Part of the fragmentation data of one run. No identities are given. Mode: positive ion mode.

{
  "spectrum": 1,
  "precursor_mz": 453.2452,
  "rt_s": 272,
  "peak_mz": [451.2671, 453.2452, 109.1015, 165.0926, 451.2251, 209.1137, 151.0406, 267.1330, 161.1334, 266.0995],
  "abundance": [100, 55, 24, 16, 15, 14, 13, 13, 12, 12]
}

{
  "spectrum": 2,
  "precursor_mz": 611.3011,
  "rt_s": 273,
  "peak_mz": [611.3053, 609.3320, 608.3317, 89.0584, 255.1415, 608.3853, 344.6803, 231.1607, 403.2293, 609.2524],
  "abundance": [100, 51, 17, 16, 10, 10, 10, 10, 10, 9]
}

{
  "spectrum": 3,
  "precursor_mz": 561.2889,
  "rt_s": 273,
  "peak_mz": [559.3198, 543.2805, 525.2690, 227.1283, 373.1812, 401.2208, 526.2981, 173.1129, 89.0587, 213.1120],
  "abundance": [100, 62, 57, 49, 42, 39, 33, 32, 31, 30]
}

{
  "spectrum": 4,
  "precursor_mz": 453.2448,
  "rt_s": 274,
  "peak_mz": [453.2461, 451.2656, 179.1032, 155.0977, 153.0887, 451.1776, 436.2818, 209.1171, 85.0630, 249.1875],
  "abundance": [100, 30, 5, 5, 4, 4, 4, 4, 4, 4]
}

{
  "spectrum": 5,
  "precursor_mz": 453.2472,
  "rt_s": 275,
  "peak_mz": [453.2455, 451.2659, 211.1353, 112.0827, 281.1388, 450.2364, 318.2140, 157.0886, 111.0892, 99.0448],
  "abundance": [100, 49, 13, 12, 12, 12, 12, 11, 11, 11]
}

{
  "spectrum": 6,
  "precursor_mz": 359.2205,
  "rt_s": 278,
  "peak_mz": [359.2201, 357.2609, 323.1932, 357.2004, 357.1736, 341.2086, 339.1835, 189.0414, 343.0860, 137.0977],
  "abundance": [100, 53, 19, 14, 14, 7, 7, 7, 7, 6]
}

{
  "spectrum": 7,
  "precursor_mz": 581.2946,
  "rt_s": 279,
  "peak_mz": [581.2904, 579.3473, 578.3425, 579.2770, 578.2992, 436.2389, 395.2112, 267.1549, 211.1336, 121.0988],
  "abundance": [100, 76, 29, 15, 14, 10, 9, 8, 8, 8]
}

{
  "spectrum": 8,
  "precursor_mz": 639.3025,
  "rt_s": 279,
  "peak_mz": [639.2988, 636.3809, 637.3303, 637.3783, 251.1304, 153.0973, 221.0402, 335.2217, 87.0629, 133.0831],
  "abundance": [100, 19, 16, 14, 10, 9, 9, 8, 8, 8]
}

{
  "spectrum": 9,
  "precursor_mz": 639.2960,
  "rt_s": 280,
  "peak_mz": [639.3006, 637.3866, 637.3078, 636.3966, 179.0344, 211.1003, 87.0609, 171.1063, 636.3380, 173.0940],
  "abundance": [100, 31, 28, 24, 17, 16, 15, 15, 13, 12]
}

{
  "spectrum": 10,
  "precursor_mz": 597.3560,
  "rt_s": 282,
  "peak_mz": [597.3608, 595.3516, 595.2645, 594.3295, 133.0865, 125.0964, 370.2448, 561.3561, 143.1085, 207.0934],
  "abundance": [100, 87, 58, 54, 34, 29, 25, 24, 23, 23]
}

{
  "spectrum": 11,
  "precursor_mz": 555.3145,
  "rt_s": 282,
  "peak_mz": [555.3100, 553.3270, 553.2767, 227.1243, 553.3685, 133.0856, 99.0414, 395.2038, 521.3436, 139.0748],
  "abundance": [100, 17, 14, 12, 11, 10, 9, 9, 9, 9]
}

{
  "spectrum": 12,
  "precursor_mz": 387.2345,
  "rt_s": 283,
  "peak_mz": [387.2339, 327.1794, 385.2611, 135.1112, 121.0952, 243.0879, 271.1678, 280.1103, 173.1328, 227.0932],
  "abundance": [100, 6, 6, 5, 5, 4, 4, 4, 4, 4]
}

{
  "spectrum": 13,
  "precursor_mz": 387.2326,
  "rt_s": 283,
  "peak_mz": [387.2336, 127.1111, 369.2148, 242.0627, 191.1056, 153.0966, 385.2260, 385.2633, 139.0046, 368.2995],
  "abundance": [100, 11, 11, 10, 9, 9, 9, 9, 8, 8]
}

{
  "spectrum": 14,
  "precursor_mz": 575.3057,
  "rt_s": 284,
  "peak_mz": [227.1254, 387.2004, 539.2874, 415.2295, 401.2180, 575.3116, 557.2963, 213.1136, 540.2850, 397.2234],
  "abundance": [100, 84, 78, 71, 64, 59, 58, 45, 34, 29]
}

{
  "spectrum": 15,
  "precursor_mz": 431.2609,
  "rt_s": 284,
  "peak_mz": [431.2603, 429.2318, 411.2569, 181.0836, 429.2676, 95.0472, 209.1258, 302.2415, 152.1259, 157.0860],
  "abundance": [100, 8, 7, 7, 7, 5, 5, 5, 4, 4]
}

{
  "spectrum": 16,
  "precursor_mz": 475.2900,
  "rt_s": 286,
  "peak_mz": [475.2848, 473.2928, 473.2428, 93.0702, 455.2538, 155.1072, 295.1904, 131.0523, 135.0506, 317.1736],
  "abundance": [100, 15, 13, 6, 6, 6, 5, 5, 5, 5]
}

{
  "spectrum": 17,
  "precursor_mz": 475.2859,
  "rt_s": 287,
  "peak_mz": [475.2876, 473.2446, 473.3030, 227.1220, 271.1608, 455.2986, 472.3210, 133.0989, 215.1272, 137.0960],
  "abundance": [100, 30, 24, 13, 10, 10, 9, 9, 9, 9]
}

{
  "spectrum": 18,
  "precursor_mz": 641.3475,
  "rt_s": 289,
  "peak_mz": [641.3564, 639.3338, 87.0441, 133.0847, 638.3624, 453.2400, 485.2915, 221.1409, 89.0583, 350.1938],
  "abundance": [100, 31, 25, 23, 19, 16, 13, 13, 13, 11]
}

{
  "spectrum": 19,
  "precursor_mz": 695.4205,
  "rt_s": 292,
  "peak_mz": [695.4161, 693.3803, 691.3741, 184.0752, 692.4182, 692.3756, 149.1012, 337.2017, 357.2000, 177.1097],
  "abundance": [100, 13, 12, 11, 10, 8, 7, 7, 7, 7]
}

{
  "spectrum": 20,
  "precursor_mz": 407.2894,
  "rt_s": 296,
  "peak_mz": [407.2912, 405.2048, 121.0375, 391.1341, 396.4363, 399.2020, 149.1066, 390.2514, 327.1996, 335.1837],
  "abundance": [100, 20, 17, 12, 9, 9, 9, 9, 8, 8]
}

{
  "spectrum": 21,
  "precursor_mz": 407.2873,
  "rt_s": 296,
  "peak_mz": [407.2835, 121.0383, 389.2541, 135.1132, 405.2589, 133.0896, 113.0572, 173.0649, 131.0886, 181.1251],
  "abundance": [100, 18, 16, 15, 12, 9, 8, 8, 8, 8]
}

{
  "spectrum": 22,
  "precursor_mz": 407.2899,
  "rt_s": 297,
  "peak_mz": [407.2838, 405.2151, 389.2344, 405.2841, 289.1014, 309.2079, 227.0499, 85.0637, 203.0803, 391.2706],
  "abundance": [100, 20, 18, 15, 8, 8, 7, 7, 7, 7]
}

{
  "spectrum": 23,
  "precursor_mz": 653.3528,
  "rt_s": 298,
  "peak_mz": [653.3475, 651.3715, 409.2179, 227.1281, 650.3629, 261.1451, 373.2228, 619.3074, 651.0652, 219.1208],
  "abundance": [100, 55, 27, 18, 15, 15, 15, 15, 14, 14]
}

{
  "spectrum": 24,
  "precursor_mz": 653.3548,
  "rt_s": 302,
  "peak_mz": [653.3485, 651.3645, 651.4172, 133.0876, 651.3030, 335.1906, 337.2352, 227.1294, 177.1135, 250.1583],
  "abundance": [100, 39, 24, 20, 17, 16, 15, 14, 14, 13]
}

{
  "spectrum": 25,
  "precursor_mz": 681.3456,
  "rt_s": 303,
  "peak_mz": [681.3374, 679.4590, 679.3608, 679.4098, 87.0449, 641.2927, 642.2867, 161.0943, 678.4380, 493.2365],
  "abundance": [100, 76, 37, 24, 19, 18, 16, 14, 12, 12]
}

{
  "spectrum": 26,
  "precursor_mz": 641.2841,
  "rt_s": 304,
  "peak_mz": [641.2838, 453.1804, 227.1262, 639.3420, 245.0700, 227.0573, 133.0852, 638.3800, 471.1894, 209.0482],
  "abundance": [100, 29, 29, 20, 16, 15, 14, 14, 12, 11]
}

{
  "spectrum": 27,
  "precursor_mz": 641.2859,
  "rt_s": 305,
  "peak_mz": [641.2850, 639.3369, 227.1263, 245.0675, 453.1839, 171.1008, 89.0603, 227.0574, 455.2282, 133.0837],
  "abundance": [100, 26, 24, 14, 14, 11, 10, 9, 8, 8]
}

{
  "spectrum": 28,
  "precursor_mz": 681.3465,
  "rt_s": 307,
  "peak_mz": [679.4561, 681.3434, 679.4048, 679.3538, 678.4026, 133.0863, 89.0582, 437.2198, 191.1239, 242.1608],
  "abundance": [100, 85, 18, 16, 10, 10, 9, 9, 7, 6]
}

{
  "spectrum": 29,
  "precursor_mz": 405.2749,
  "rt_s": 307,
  "peak_mz": [405.2711, 403.2787, 403.1987, 99.0447, 109.1000, 123.1142, 277.1395, 277.0931, 133.1008, 367.3121],
  "abundance": [100, 14, 9, 9, 9, 8, 7, 6, 6, 6]
}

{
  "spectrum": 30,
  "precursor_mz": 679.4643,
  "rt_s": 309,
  "peak_mz": [679.4597, 677.4412, 677.3356, 227.1278, 177.1119, 676.4252, 637.3490, 676.3738, 89.0591, 184.0756],
  "abundance": [100, 38, 23, 17, 14, 12, 11, 11, 10, 10]
}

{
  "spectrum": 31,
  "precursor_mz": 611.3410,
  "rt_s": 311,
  "peak_mz": [611.3423, 609.3339, 428.3623, 177.1117, 609.4017, 609.3005, 133.0869, 409.2329, 423.2290, 171.1048],
  "abundance": [100, 20, 15, 11, 10, 10, 10, 8, 8, 7]
}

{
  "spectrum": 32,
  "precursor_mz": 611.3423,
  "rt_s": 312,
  "peak_mz": [611.3418, 609.3323, 227.1275, 423.2358, 99.0425, 608.3193, 381.1917, 189.1675, 415.2430, 608.9628],
  "abundance": [100, 64, 34, 24, 18, 18, 18, 18, 17, 17]
}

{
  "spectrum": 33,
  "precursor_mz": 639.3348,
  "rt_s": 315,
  "peak_mz": [639.3378, 637.3240, 637.3577, 637.4088, 451.2339, 437.2094, 636.3698, 635.3522, 173.1156, 133.0875],
  "abundance": [100, 16, 11, 10, 7, 7, 5, 5, 5, 5]
}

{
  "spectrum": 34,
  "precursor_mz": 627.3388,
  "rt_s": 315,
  "peak_mz": [624.0331, 625.3190, 609.3297, 227.1253, 625.0377, 383.2096, 213.1122, 133.0862, 423.2463, 209.1180],
  "abundance": [100, 43, 25, 21, 20, 18, 13, 12, 12, 12]
}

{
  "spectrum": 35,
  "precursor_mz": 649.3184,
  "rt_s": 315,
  "peak_mz": [649.3186, 647.3715, 133.0860, 647.4124, 646.4096, 107.0853, 175.0959, 115.0739, 475.2256, 87.0449],
  "abundance": [100, 25, 20, 19, 16, 14, 14, 14, 12, 11]
}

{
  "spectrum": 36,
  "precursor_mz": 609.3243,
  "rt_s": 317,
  "peak_mz": [609.3277, 607.3062, 426.3258, 607.3491, 154.0835, 606.3837, 423.2054, 427.3288, 427.3647, 153.0891],
  "abundance": [100, 55, 37, 33, 25, 19, 17, 14, 13, 13]
}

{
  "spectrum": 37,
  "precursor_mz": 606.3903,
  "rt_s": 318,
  "peak_mz": [426.3231, 603.3884, 154.0848, 227.1292, 427.3269, 444.3348, 142.0880, 603.3553, 603.3083, 133.0837],
  "abundance": [100, 46, 45, 36, 34, 33, 27, 27, 22, 21]
}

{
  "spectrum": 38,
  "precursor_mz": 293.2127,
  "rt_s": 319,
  "peak_mz": [293.2112, 123.1174, 147.1187, 221.0889, 245.1718, 212.1084, 259.1241, 160.1232, 245.0426, 179.1034],
  "abundance": [100, 8, 8, 8, 8, 7, 7, 7, 7, 6]
}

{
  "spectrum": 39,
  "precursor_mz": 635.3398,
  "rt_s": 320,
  "peak_mz": [635.3387, 317.2095, 633.3956, 319.2225, 318.2123, 89.0596, 475.2256, 409.2236, 447.2383, 597.3999],
  "abundance": [100, 39, 18, 12, 8, 7, 7, 6, 5, 4]
}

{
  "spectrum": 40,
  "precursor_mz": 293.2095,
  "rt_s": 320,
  "peak_mz": [293.2081, 272.1382, 183.0999, 107.0823, 109.1014, 119.0860, 125.0948, 150.0972, 252.1324, 147.0805],
  "abundance": [100, 13, 11, 11, 10, 10, 10, 10, 10, 10]
}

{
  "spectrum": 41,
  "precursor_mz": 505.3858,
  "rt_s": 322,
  "peak_mz": [505.3841, 350.3189, 225.0973, 351.3197, 503.3474, 503.2945, 503.2385, 502.3368, 485.2904, 471.3505],
  "abundance": [100, 75, 29, 21, 17, 17, 7, 6, 6, 6]
}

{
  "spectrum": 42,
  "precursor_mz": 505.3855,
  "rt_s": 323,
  "peak_mz": [505.3852, 350.3172, 225.0980, 503.3441, 351.3276, 503.2987, 156.0779, 342.2721, 487.2844, 264.2075],
  "abundance": [100, 86, 33, 23, 19, 13, 7, 5, 5, 5]
}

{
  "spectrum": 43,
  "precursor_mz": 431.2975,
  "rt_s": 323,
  "peak_mz": [431.2960, 387.1536, 369.1384, 429.3229, 405.1646, 222.9709, 184.0699, 393.2336, 109.1016, 167.1094],
  "abundance": [100, 20, 16, 14, 11, 7, 6, 5, 4, 4]
}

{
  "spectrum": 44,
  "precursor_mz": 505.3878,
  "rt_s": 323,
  "peak_mz": [350.3146, 505.3824, 225.0988, 351.3181, 503.3292, 226.1033, 471.3492, 377.2418, 95.0849, 453.3362],
  "abundance": [100, 93, 40, 38, 32, 8, 8, 7, 7, 6]
}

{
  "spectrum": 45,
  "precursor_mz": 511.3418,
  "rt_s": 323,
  "peak_mz": [511.3391, 509.2731, 133.1022, 509.3173, 477.3293, 169.0827, 493.3380, 107.0824, 179.1071, 339.6750],
  "abundance": [100, 13, 11, 10, 9, 9, 9, 9, 8, 8]
}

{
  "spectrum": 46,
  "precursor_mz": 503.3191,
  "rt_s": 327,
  "peak_mz": [503.3213, 350.3176, 225.0980, 501.3212, 501.2820, 351.3189, 347.1891, 226.0928, 239.1533, 107.0839],
  "abundance": [100, 58, 42, 14, 13, 9, 8, 6, 6, 6]
}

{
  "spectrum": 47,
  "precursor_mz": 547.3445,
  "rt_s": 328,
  "peak_mz": [547.3450, 545.3457, 125.0939, 89.0579, 133.0897, 509.3490, 227.2056, 161.1312, 544.3139, 531.3351],
  "abundance": [100, 40, 8, 6, 5, 5, 5, 5, 5, 5]
}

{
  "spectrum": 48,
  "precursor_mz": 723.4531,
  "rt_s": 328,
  "peak_mz": [723.4496, 721.4475, 721.3929, 89.0605, 720.4999, 184.0784, 707.4392, 177.1083, 227.1239, 685.3813],
  "abundance": [100, 11, 7, 6, 6, 5, 5, 5, 4, 4]
}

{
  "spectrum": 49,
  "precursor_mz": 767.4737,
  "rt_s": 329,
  "peak_mz": [767.4732, 765.4453, 765.3952, 579.3511, 764.4283, 133.0852, 437.1999, 199.1719, 353.2279, 202.1204],
  "abundance": [100, 15, 8, 7, 5, 4, 4, 4, 4, 4]
}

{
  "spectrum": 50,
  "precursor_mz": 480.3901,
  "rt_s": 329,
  "peak_mz": [480.3921, 350.3141, 351.3181, 199.1711, 478.4163, 281.2902, 387.1497, 133.1006, 200.1026, 282.2942],
  "abundance": [100, 45, 23, 21, 17, 14, 8, 8, 7, 7]
}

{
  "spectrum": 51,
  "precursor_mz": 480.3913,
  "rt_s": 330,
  "peak_mz": [350.3159, 480.3938, 478.4070, 351.3179, 282.2902, 201.1024, 281.3137, 352.1266, 133.0873, 199.1093],
  "abundance": [100, 99, 36, 26, 14, 11, 10, 10, 9, 9]
}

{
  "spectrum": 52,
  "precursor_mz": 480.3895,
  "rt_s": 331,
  "peak_mz": [480.3904, 350.3159, 478.4123, 351.3213, 200.0989, 281.2864, 443.3180, 237.1834, 392.3638, 284.2925],
  "abundance": [100, 86, 24, 19, 12, 12, 6, 5, 5, 5]
}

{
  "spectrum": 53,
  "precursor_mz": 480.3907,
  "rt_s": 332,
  "peak_mz": [480.3899, 350.3149, 478.4095, 200.1026, 478.2814, 240.2661, 209.0901, 281.2981, 294.1769, 161.1359],
  "abundance": [100, 58, 26, 16, 7, 7, 6, 6, 6, 6]
}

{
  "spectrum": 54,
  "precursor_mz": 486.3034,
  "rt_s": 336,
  "peak_mz": [419.1768, 442.1910, 401.1689, 365.1451, 383.1552, 424.1811, 280.2626, 437.1892, 384.1674, 406.1778],
  "abundance": [100, 78, 66, 58, 50, 37, 25, 24, 20, 19]
}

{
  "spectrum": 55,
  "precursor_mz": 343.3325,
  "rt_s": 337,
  "peak_mz": [282.2785, 343.3330, 283.2824, 326.3018, 88.0743, 324.2600, 256.2338, 341.3117, 325.2878, 107.0774],
  "abundance": [100, 72, 30, 20, 8, 7, 7, 6, 5, 5]
}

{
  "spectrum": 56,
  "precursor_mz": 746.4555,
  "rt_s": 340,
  "peak_mz": [227.1255, 227.2019, 415.2354, 228.2040, 133.0857, 743.4333, 484.3811, 744.4302, 743.9634, 171.0968],
  "abundance": [100, 89, 81, 64, 61, 52, 43, 39, 38, 33]
}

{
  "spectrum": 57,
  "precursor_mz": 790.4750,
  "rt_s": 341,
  "peak_mz": [790.4670, 227.1980, 788.4608, 787.9765, 787.4687, 133.0861, 227.1246, 788.9746, 228.2015, 167.0748],
  "abundance": [100, 57, 29, 27, 25, 19, 18, 13, 13, 12]
}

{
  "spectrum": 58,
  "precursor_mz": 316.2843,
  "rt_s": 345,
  "peak_mz": [106.0853, 316.2856, 88.0763, 255.2307, 298.2730, 314.2038, 107.0950, 137.1311, 88.0388, 227.0966],
  "abundance": [100, 59, 25, 23, 13, 2, 2, 2, 2, 2]
}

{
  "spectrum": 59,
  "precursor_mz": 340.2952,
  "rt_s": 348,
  "peak_mz": [282.2784, 130.0970, 340.2982, 113.0694, 91.0547, 326.3034, 338.2719, 283.2818, 117.0643, 156.1334],
  "abundance": [100, 77, 74, 57, 20, 20, 15, 11, 9, 6]
}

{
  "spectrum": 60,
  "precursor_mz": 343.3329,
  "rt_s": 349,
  "peak_mz": [282.2789, 343.3331, 326.3055, 283.2823, 341.2115, 341.2662, 327.3017, 91.0538, 130.0929, 323.2080],
  "abundance": [100, 60, 18, 12, 7, 4, 3, 2, 2, 2]
}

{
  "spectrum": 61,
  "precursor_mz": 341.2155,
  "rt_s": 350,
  "peak_mz": [282.2779, 339.3015, 326.3068, 341.2116, 283.2834, 91.0532, 159.0051, 282.1199, 213.0558, 95.0842],
  "abundance": [100, 35, 21, 15, 12, 8, 4, 4, 4, 4]
}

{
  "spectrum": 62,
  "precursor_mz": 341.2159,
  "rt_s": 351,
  "peak_mz": [282.2795, 339.3024, 341.2128, 283.2815, 326.3115, 327.3018, 91.0550, 185.0294, 199.0432, 149.0407],
  "abundance": [100, 43, 21, 16, 12, 7, 6, 5, 5, 4]
}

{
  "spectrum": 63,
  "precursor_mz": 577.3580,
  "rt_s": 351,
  "peak_mz": [577.3554, 149.0247, 575.3478, 184.0695, 177.1141, 385.0990, 323.2187, 574.3615, 210.1111, 227.1268],
  "abundance": [100, 36, 32, 26, 25, 20, 18, 18, 16, 16]
}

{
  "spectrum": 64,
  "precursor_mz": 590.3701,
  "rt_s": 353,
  "peak_mz": [307.2639, 588.3913, 89.0582, 587.3549, 308.2610, 587.4047, 587.8646, 133.0853, 210.1164, 570.3687],
  "abundance": [100, 33, 31, 29, 24, 23, 23, 18, 18, 17]
}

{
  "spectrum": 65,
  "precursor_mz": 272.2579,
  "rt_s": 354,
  "peak_mz": [272.2593, 199.1520, 143.0854, 145.1054, 255.2356, 147.1161, 97.0999, 213.0470, 127.1087, 135.1156],
  "abundance": [100, 17, 13, 12, 10, 10, 9, 8, 7, 7]
}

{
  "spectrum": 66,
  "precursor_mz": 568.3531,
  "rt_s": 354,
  "peak_mz": [568.3519, 307.2628, 133.0841, 308.2705, 221.1378, 177.1153, 565.3521, 89.0609, 449.2999, 565.8604],
  "abundance": [100, 45, 17, 15, 12, 10, 8, 7, 6, 6]
}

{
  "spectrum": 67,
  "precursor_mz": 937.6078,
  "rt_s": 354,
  "peak_mz": [937.6083, 933.6507, 307.2617, 308.2686, 934.6550, 325.3211, 823.5249, 935.6559, 639.3532, 823.4819],
  "abundance": [100, 7, 4, 2, 2, 2, 1, 1, 1, 1]
}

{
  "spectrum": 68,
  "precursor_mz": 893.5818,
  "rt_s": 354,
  "peak_mz": [893.5807, 325.3198, 889.6223, 308.2678, 779.4716, 890.6154, 307.2662, 780.4608, 890.5590, 595.3320],
  "abundance": [100, 4, 4, 3, 2, 1, 1, 1, 1, 1]
}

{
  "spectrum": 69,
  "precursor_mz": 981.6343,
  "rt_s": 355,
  "peak_mz": [981.6325, 977.6874, 307.2614, 978.6807, 325.3217, 308.2671, 133.0860, 884.6328, 223.1498, 455.2763],
  "abundance": [100, 5, 4, 3, 3, 3, 2, 1, 1, 1]
}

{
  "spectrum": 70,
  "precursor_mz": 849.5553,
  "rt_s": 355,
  "peak_mz": [849.5556, 845.6071, 325.3223, 846.6050, 307.2618, 308.2677, 846.5514, 666.9218, 133.0863, 811.5643],
  "abundance": [100, 4, 2, 2, 2, 1, 1, 1, 1, 1]
}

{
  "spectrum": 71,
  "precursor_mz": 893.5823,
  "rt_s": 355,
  "peak_mz": [893.5808, 307.2637, 889.6318, 325.3195, 889.5549, 710.9538, 779.4785, 308.2618, 891.5395, 890.6466],
  "abundance": [100, 3, 3, 2, 2, 2, 2, 1, 1, 1]
}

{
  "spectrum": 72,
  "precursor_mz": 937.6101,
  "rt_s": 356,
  "peak_mz": [937.6077, 933.6464, 307.2642, 308.2654, 934.6577, 823.5555, 639.3704, 325.3227, 933.5839, 754.9641],
  "abundance": [100, 5, 3, 3, 3, 2, 1, 1, 1, 1]
}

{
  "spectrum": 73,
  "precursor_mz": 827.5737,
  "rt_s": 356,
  "peak_mz": [307.2606, 809.5639, 810.5584, 824.5299, 89.0587, 308.2649, 823.5397, 133.0842, 325.3200, 825.5528],
  "abundance": [100, 57, 25, 24, 21, 17, 16, 14, 13, 9]
}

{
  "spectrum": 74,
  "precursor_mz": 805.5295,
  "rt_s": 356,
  "peak_mz": [805.5283, 801.5691, 325.3215, 803.5038, 802.5875, 307.2639, 691.4225, 737.3862, 801.4780, 802.4945],
  "abundance": [100, 3, 3, 3, 2, 2, 2, 2, 2, 1]
}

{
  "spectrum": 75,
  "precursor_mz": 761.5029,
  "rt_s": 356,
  "peak_mz": [761.5026, 647.3961, 325.3282, 307.2675, 89.0583, 758.5443, 308.2655, 758.4089, 757.9919, 759.4570],
  "abundance": [100, 2, 2, 2, 2, 1, 1, 1, 1, 1]
}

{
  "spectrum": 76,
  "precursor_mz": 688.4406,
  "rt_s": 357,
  "peak_mz": [688.4331, 685.9549, 89.0572, 686.4490, 177.1099, 133.0862, 325.3220, 685.4207, 401.2147, 124.0793],
  "abundance": [100, 22, 19, 17, 13, 11, 9, 9, 7, 6]
}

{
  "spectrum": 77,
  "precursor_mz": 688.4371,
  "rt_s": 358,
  "peak_mz": [688.4329, 685.9498, 686.4507, 177.1123, 89.0597, 133.0841, 325.3177, 685.4251, 221.1402, 677.4357],
  "abundance": [100, 29, 26, 18, 13, 11, 9, 8, 7, 5]
}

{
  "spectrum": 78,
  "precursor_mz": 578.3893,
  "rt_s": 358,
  "peak_mz": [133.0860, 177.1123, 89.0580, 199.1241, 575.8729, 155.0985, 575.3657, 576.3849, 221.1332, 265.1711],
  "abundance": [100, 66, 49, 39, 38, 38, 28, 28, 25, 24]
}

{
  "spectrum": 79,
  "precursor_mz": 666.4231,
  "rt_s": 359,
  "peak_mz": [666.4172, 664.4346, 663.9397, 89.0590, 133.0846, 663.4030, 177.1123, 265.1627, 221.1412, 85.1025],
  "abundance": [100, 25, 20, 12, 11, 11, 9, 6, 6, 4]
}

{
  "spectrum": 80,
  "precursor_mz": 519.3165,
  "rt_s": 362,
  "peak_mz": [519.3138, 227.1994, 517.3715, 133.0835, 89.0588, 228.2033, 516.3114, 516.8101, 232.1312, 517.2964],
  "abundance": [100, 39, 16, 15, 9, 7, 5, 4, 3, 3]
}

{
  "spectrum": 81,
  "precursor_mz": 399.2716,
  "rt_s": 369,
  "peak_mz": [399.2718, 282.2776, 397.2922, 397.3442, 283.2756, 370.3447, 353.3210, 380.3322, 142.0941, 397.2086],
  "abundance": [100, 12, 5, 4, 3, 2, 2, 1, 1, 1]
}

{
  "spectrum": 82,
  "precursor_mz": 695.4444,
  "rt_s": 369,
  "peak_mz": [695.4382, 693.4716, 692.9583, 133.0859, 177.1132, 89.0580, 692.4301, 684.4468, 221.1399, 265.1610],
  "abundance": [100, 66, 22, 11, 7, 6, 6, 5, 5, 4]
}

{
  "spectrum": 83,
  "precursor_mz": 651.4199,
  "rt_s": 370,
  "peak_mz": [651.4116, 649.4477, 648.9332, 133.0844, 177.1135, 89.0585, 648.3987, 199.1257, 221.1385, 265.1671],
  "abundance": [100, 50, 12, 8, 8, 7, 5, 3, 3, 3]
}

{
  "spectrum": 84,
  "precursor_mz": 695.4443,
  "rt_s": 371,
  "peak_mz": [695.4363, 693.4683, 692.9598, 133.0862, 177.1102, 89.0586, 692.4265, 221.1365, 684.4460, 265.1628],
  "abundance": [100, 47, 22, 9, 8, 6, 6, 5, 5, 3]
}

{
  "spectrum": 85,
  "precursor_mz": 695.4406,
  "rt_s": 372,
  "peak_mz": [695.4376, 693.4687, 692.9604, 133.0847, 221.1370, 177.1120, 89.0578, 243.1517, 692.4360, 684.4512],
  "abundance": [100, 28, 23, 9, 6, 6, 5, 4, 4, 3]
}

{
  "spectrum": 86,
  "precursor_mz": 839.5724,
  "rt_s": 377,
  "peak_mz": [839.5718, 837.5610, 835.6168, 133.0855, 836.6270],
  "abundance": [100, 4, 2, 1, 1]
}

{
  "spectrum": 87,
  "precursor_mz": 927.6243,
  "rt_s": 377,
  "peak_mz": [927.6228, 923.6699, 924.6696, 371.3295, 925.5906],
  "abundance": [100, 3, 2, 1, 1]
}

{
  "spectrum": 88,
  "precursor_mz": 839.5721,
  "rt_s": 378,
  "peak_mz": [839.5708, 835.6151, 837.5572, 836.6183, 837.6219],
  "abundance": [100, 3, 2, 2, 1]
}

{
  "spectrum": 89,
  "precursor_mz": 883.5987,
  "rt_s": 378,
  "peak_mz": [883.5974, 879.6425, 881.5801, 880.6453, 89.0578],
  "abundance": [100, 2, 2, 1, 1]
}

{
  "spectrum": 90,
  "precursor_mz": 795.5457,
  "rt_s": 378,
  "peak_mz": [795.5443, 793.5266, 791.5922, 792.5928, 792.5400],
  "abundance": [100, 4, 1, 1, 1]
}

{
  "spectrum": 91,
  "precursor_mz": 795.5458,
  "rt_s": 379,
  "peak_mz": [795.5455, 793.5322, 791.5953, 792.5958, 793.5957, 89.0592],
  "abundance": [100, 3, 2, 1, 1, 1]
}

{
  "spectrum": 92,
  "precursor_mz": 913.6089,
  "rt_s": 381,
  "peak_mz": [913.6076, 909.6599, 89.0585, 910.6534, 911.6435, 910.6124, 399.2481],
  "abundance": [100, 2, 1, 1, 1, 1, 1]
}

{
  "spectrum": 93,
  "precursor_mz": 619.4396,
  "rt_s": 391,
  "peak_mz": [619.4396, 540.0060],
  "abundance": [100, 1]
}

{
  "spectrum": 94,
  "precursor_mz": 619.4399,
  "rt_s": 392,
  "peak_mz": [619.4396, 540.0043, 616.4916],
  "abundance": [100, 1, 1]
}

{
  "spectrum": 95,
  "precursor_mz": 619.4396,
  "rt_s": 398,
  "peak_mz": [619.4396, 540.0028],
  "abundance": [100, 1]
}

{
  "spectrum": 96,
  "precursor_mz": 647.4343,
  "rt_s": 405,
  "peak_mz": [647.4337, 270.3138, 627.4533, 221.1325, 177.1120, 645.4297, 419.2357, 255.2306, 644.4341, 230.1436],
  "abundance": [100, 2, 2, 1, 1, 1, 1, 1, 1, 1]
}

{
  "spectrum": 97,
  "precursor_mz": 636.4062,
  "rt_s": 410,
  "peak_mz": [636.4056, 633.4524, 634.4530, 184.0722, 633.9276, 625.4166, 133.0833, 177.1113, 89.0583, 392.2548],
  "abundance": [100, 84, 31, 16, 11, 8, 4, 4, 3, 2]
}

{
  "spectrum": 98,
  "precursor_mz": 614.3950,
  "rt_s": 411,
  "peak_mz": [614.3933, 611.9158, 612.4119, 133.0841, 89.0582, 611.3842, 603.4005, 177.1116, 603.9064, 611.4742],
  "abundance": [100, 11, 6, 6, 5, 5, 4, 3, 3, 2]
}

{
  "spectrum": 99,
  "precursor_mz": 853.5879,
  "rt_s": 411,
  "peak_mz": [853.5869, 849.6229, 851.5350, 391.2902, 184.0716, 849.5316, 519.3362, 481.3701, 850.6113, 173.1136],
  "abundance": [100, 2, 2, 2, 2, 1, 1, 1, 1, 1]
}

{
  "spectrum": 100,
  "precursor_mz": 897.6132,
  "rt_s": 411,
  "peak_mz": [897.6133, 895.5448, 893.6474, 894.5895, 893.5510, 436.3536, 437.3342, 779.4510, 133.1000, 151.1077],
  "abundance": [100, 4, 2, 2, 2, 2, 2, 2, 2, 2]
}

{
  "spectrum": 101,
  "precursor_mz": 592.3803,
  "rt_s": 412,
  "peak_mz": [592.3799, 589.4277, 590.4224, 589.9015, 89.0584, 177.1136, 133.0820, 581.8909, 581.3844, 232.1292],
  "abundance": [100, 28, 12, 8, 4, 3, 3, 3, 2, 2]
}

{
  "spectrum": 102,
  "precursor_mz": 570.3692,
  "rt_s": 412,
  "peak_mz": [570.3662, 567.8884, 133.0835, 568.3870, 177.1132, 567.3539, 559.3715, 89.0617, 199.1232, 559.8826],
  "abundance": [100, 7, 6, 6, 5, 4, 4, 4, 3, 3]
}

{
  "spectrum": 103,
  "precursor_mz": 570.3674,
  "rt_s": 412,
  "peak_mz": [570.3669, 568.3885, 567.8864, 559.3713, 559.8789, 567.3639, 177.1110, 133.0845, 89.0589, 232.1294],
  "abundance": [100, 5, 5, 4, 4, 4, 3, 3, 2, 2]
}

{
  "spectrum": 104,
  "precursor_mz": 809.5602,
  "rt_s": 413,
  "peak_mz": [809.5602, 184.0736, 805.6096, 806.6111, 807.4526, 806.5041, 805.5211, 391.2894, 807.5463, 807.4938],
  "abundance": [100, 1, 1, 1, 1, 1, 1, 1, 1, 1]
}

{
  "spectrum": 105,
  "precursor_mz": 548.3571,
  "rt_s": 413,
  "peak_mz": [548.3533, 545.4005, 546.4036, 89.0588, 133.0863, 545.8751, 177.1132, 199.1234, 537.3677, 537.8582],
  "abundance": [100, 18, 9, 7, 7, 4, 3, 3, 3, 3]
}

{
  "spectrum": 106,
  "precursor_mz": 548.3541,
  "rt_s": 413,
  "peak_mz": [548.3535, 545.4014, 545.3573, 546.4021, 89.0596, 537.8654, 177.1109, 133.0867, 537.3630, 545.8480],
  "abundance": [100, 16, 7, 6, 3, 3, 3, 3, 2, 2]
}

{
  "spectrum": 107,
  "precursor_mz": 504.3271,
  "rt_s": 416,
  "peak_mz": [504.3274, 501.3719, 502.3721, 177.1087, 89.0582, 133.0853, 395.2250, 188.1017, 493.3305, 210.1153],
  "abundance": [100, 11, 8, 5, 4, 3, 3, 2, 2, 2]
}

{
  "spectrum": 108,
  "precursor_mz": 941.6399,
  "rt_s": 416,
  "peak_mz": [941.6392, 937.6850, 938.6916, 133.0847],
  "abundance": [100, 3, 1, 1]
}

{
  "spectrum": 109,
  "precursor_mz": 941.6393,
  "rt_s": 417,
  "peak_mz": [941.6393, 937.6958, 465.3305, 938.6747, 133.0844],
  "abundance": [100, 3, 1, 1, 1]
}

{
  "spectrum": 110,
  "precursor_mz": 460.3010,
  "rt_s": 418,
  "peak_mz": [460.3010, 89.0585, 457.3524, 457.7944, 457.2927, 133.0864, 351.2009, 458.3150, 458.3562, 177.1134],
  "abundance": [100, 6, 5, 5, 4, 2, 2, 2, 2, 2]
}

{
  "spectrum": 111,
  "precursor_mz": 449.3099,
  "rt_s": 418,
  "peak_mz": [89.0602, 133.0841, 166.0887, 144.0793, 188.1031, 177.1110, 210.1167, 221.1386, 155.0979, 85.1009],
  "abundance": [100, 56, 46, 44, 42, 40, 34, 23, 21, 17]
}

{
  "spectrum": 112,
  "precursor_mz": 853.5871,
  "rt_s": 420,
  "peak_mz": [853.5882, 849.6371, 850.6324, 89.0601],
  "abundance": [100, 1, 1, 1]
}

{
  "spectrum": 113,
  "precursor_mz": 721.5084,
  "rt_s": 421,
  "peak_mz": [721.5078],
  "abundance": [100]
}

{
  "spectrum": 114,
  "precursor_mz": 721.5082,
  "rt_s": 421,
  "peak_mz": [721.5084, 718.5584],
  "abundance": [100, 1]
}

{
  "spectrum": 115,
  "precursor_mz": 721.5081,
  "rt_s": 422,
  "peak_mz": [721.5086, 718.5590],
  "abundance": [100, 1]
}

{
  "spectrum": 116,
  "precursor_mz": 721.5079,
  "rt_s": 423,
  "peak_mz": [721.5081, 718.5587],
  "abundance": [100, 1]
}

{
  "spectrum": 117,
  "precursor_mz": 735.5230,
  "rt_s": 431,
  "peak_mz": [735.5234, 369.2979, 386.2846, 370.2964, 731.5488, 732.5287, 733.5018, 733.4611, 295.1981, 231.1511],
  "abundance": [100, 4, 1, 1, 1, 1, 1, 1, 1, 1]
}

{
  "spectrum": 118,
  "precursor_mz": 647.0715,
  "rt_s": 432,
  "peak_mz": [647.0693, 645.4114, 645.0816, 89.0602, 643.4415, 177.1130, 644.4448, 644.7306, 639.4133, 199.1239],
  "abundance": [100, 24, 22, 8, 7, 6, 5, 5, 5, 5]
}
